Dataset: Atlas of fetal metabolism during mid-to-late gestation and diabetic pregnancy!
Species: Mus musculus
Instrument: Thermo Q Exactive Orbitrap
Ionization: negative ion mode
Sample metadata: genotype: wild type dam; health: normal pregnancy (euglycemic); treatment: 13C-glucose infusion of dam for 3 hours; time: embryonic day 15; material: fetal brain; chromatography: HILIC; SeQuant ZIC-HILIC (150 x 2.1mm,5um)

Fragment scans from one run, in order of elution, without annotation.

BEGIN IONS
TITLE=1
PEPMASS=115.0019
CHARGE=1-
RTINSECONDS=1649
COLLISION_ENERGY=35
60.9915 100
68.9260 5
72.9680 39
73.0278 58
101.9410 6
END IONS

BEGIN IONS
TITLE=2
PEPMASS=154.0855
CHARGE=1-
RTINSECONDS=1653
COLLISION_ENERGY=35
51.7571 6
53.3324 7
66.1012 7
66.4220 8
90.3663 8
95.7636 9
106.7608 9
127.0246 22
137.9603 8
154.0858 100
END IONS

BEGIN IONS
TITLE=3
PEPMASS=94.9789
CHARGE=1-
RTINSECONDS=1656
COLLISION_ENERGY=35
76.9684 100
77.9679 1
94.9789 84
END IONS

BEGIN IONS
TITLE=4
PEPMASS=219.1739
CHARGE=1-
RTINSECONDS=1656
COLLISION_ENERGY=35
219.0932 1
219.1155 1
219.1740 100
219.2192 1
219.2665 1
END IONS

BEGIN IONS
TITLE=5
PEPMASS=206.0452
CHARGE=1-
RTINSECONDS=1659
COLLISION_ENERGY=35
57.0483 1
79.9557 6
99.1307 1
112.9731 1
120.0952 1
152.1195 1
166.0526 100
END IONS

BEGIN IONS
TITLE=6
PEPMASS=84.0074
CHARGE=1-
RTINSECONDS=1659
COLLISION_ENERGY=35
61.5793 82
74.6817 100
END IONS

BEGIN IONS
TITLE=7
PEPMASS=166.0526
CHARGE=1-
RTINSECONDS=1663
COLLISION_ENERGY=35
68.9941 6
79.9350 1
79.9557 36
80.9636 3
122.9657 1
140.9765 1
166.0526 100
END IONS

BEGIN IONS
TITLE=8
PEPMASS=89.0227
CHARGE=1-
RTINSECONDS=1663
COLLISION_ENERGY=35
62.4479 4
66.6329 4
72.3512 3
73.0098 5
82.2944 4
84.3856 4
89.0227 100
END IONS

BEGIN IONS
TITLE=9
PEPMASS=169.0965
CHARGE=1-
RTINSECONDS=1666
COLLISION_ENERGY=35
68.0125 3
71.0123 5
125.0954 4
140.0700 2
161.0725 2
169.0965 100
END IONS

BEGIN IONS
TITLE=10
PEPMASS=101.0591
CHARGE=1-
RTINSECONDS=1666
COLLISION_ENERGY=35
56.9943 99
57.0332 2
60.9915 55
61.9867 4
73.0278 3
74.8753 2
82.0634 2
99.0410 7
101.0590 100
END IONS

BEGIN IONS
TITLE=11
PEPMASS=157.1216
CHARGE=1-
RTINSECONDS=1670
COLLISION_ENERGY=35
90.9698 19
113.0592 14
157.1218 100
END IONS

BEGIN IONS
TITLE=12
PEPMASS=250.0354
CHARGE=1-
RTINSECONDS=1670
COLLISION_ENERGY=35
79.9557 3
165.9959 2
166.0526 100
206.0446 1
END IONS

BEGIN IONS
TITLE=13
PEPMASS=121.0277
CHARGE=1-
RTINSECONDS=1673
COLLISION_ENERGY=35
79.9558 9
93.0329 30
121.0279 100
END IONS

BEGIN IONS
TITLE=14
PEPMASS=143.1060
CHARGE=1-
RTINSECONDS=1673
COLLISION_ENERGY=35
57.0328 5
78.9982 13
99.0435 17
143.1058 100
END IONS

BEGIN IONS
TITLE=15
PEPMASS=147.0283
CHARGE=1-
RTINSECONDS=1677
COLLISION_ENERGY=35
56.8045 44
58.2970 38
59.6281 42
64.5401 48
132.6509 48
147.0280 100
END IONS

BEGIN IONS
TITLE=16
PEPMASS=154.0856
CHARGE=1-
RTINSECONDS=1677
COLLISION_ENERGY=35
66.8824 8
127.0244 34
154.0858 100
END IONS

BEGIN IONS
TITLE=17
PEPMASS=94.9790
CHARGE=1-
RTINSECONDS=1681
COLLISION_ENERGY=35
76.9684 100
94.9789 83
END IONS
